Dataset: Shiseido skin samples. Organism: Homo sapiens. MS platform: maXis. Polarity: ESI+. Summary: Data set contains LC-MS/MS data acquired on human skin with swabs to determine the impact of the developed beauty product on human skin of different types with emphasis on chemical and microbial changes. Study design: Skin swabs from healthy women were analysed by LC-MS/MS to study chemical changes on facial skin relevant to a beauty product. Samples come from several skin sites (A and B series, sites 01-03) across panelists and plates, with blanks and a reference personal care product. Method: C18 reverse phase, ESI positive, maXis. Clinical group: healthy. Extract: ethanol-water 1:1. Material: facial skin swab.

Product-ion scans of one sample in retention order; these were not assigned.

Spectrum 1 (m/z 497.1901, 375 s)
131.1062/531
227.2027/281
275.1198/904
290.9675/782
293.1261/1000
294.1277/433
305.0690/459
323.0831/612
403.1053/573
479.2078/616

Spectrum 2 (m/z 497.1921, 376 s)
103.0766/471
133.0847/638
270.9183/463
272.9515/860
275.1228/942
285.1009/494
290.9729/1000
293.1221/689
323.0847/475
480.1989/634

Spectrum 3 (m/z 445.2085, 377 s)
85.1012/178
98.1039/170
202.9654/522
220.9732/495
247.2411/167
249.1199/206
284.0815/168
333.0964/1000
337.2063/181
442.2392/156

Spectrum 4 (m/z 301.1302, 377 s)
137.1300/663
275.1498/798
276.1689/708
282.2001/573
286.2726/775
293.1584/966
294.9153/899
299.0678/1000
299.1221/573
299.2623/652

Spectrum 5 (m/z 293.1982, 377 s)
109.0674/275
176.9278/231
199.0224/293
209.8875/321
240.1325/207
253.1754/201
253.9050/272
261.9129/278
275.1517/1000
277.2474/259

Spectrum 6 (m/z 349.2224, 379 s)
234.0686/654
242.1844/779
249.0910/1000
261.0623/972
276.3456/943
285.8557/770
296.1950/692
302.8876/721
326.6772/875
347.1772/808

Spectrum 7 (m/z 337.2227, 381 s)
115.0874/1000
193.1900/881
247.9182/861
266.8372/505
279.1591/990
311.8822/356
320.2386/940
321.2135/871
329.0687/831
335.2112/475

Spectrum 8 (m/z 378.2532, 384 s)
140.0350/1000
251.0805/191
279.1712/229
290.0182/182
319.2259/187
323.0185/196
343.2521/182
345.2040/196
357.1146/211
376.7198/336

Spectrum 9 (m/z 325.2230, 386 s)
122.1070/422
183.0743/1000
245.1037/309
289.2559/426
290.8884/300
290.9146/291
301.1359/359
308.9029/516
321.1911/296
323.2638/520

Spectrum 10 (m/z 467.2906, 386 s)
117.0883/589
294.3637/430
303.1859/742
315.1820/471
447.2938/516
464.2646/895
464.3080/1000
464.7893/735
465.2733/650
465.3032/723

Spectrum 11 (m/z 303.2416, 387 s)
81.0692/194
95.0881/123
97.0976/182
109.0994/167
137.1317/215
161.0643/133
211.2015/425
212.2059/99
285.2408/1000
286.2439/357

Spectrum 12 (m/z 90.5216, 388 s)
79.5195/361
88.0199/579
90.5244/1000

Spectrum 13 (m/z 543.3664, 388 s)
133.0870/865
210.1122/572
213.2252/678
220.1258/620
232.1367/1000
255.2295/601
344.6935/601
507.4917/634
520.3018/765
535.9307/740

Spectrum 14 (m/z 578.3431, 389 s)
157.1215/790
253.2155/563
422.2211/806
470.6987/663
477.2686/574
483.7790/574
567.9611/734
575.3339/812
575.4055/1000
576.4078/933

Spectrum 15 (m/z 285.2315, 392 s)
107.0877/1000
119.0138/421
203.0576/833
211.2047/804
213.1799/912
215.1991/892
242.1872/814
263.2937/167
265.2785/529
277.0956/480

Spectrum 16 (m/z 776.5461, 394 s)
117.0959/310
132.9183/279
133.0853/1000
177.1087/514
195.1220/429
213.2212/331
654.7303/274
663.0955/262
759.5557/605
764.8564/307

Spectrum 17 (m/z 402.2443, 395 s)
233.0638/576
253.2112/645
269.2455/564
330.8694/756
343.2231/523
358.2098/732
381.0375/506
384.1657/686
400.2676/732
400.3042/1000

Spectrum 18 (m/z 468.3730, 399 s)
89.0579/59
133.0865/151
177.1114/41
257.2497/65
283.1729/111
451.3615/1000
452.3654/302

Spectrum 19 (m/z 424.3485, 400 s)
133.0840/116
239.1477/121
407.3363/1000
408.3405/239

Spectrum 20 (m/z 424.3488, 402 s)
133.0844/261
162.0126/114
257.2423/234
316.1869/121
319.2797/133
365.6846/145
403.1889/160
404.1946/313
407.3372/1000
408.3375/397

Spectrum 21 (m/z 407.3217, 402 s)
89.0571/1000
107.0739/676
133.0847/634
257.2452/565
311.1905/896
347.1673/524
368.0591/800
390.0331/697
405.2272/565
405.2927/565

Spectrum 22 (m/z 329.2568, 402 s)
103.0369/112
121.0990/96
135.1150/105
163.1492/82
219.2113/317
237.2215/1000
238.2227/142
255.2333/143
311.2571/523
312.2621/95

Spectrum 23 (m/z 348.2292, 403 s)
112.0312/176
131.0106/166
149.1389/181
223.0499/252
237.2223/529
295.1792/190
307.1399/211
311.1895/1000
329.1911/319
329.8959/228

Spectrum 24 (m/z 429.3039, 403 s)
166.9999/478
270.2706/632
293.1778/728
300.2837/728
312.2937/588
322.1896/603
329.2034/478
383.1766/1000
413.2090/537
422.0172/610

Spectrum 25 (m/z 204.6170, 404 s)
98.9733/234
111.0815/691
125.1067/66
135.1635/70
139.0232/238
149.0089/852
167.0241/1000
177.1633/406
193.1205/922
194.1299/293

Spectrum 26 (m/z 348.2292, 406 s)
135.1181/220
219.2082/438
223.0447/292
237.2217/483
293.1756/380
311.1892/1000
311.2582/301
312.1890/236
329.1994/532
329.2679/367

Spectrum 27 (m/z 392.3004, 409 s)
87.0411/638
127.1437/710
140.0575/529
223.0599/493
298.8794/710
342.1846/623
347.1836/544
351.1480/428
373.2350/1000
390.2983/536

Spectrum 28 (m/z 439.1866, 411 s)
254.1845/307
272.2014/500
289.2039/573
307.2155/448
315.2247/440
357.2320/348
359.2454/1000
377.2520/356
421.1999/926
422.2000/503

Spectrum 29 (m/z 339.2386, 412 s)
117.0366/763
155.1467/712
170.1875/466
217.0334/500
227.8577/763
239.8957/848
297.1668/458
303.1853/551
315.1907/1000
337.2640/958

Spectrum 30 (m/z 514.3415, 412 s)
81.0290/233
117.0897/1000
175.1314/386
233.1776/242
331.2077/304
389.2504/808
390.2510/229
447.2934/746
448.2983/254
505.3336/405
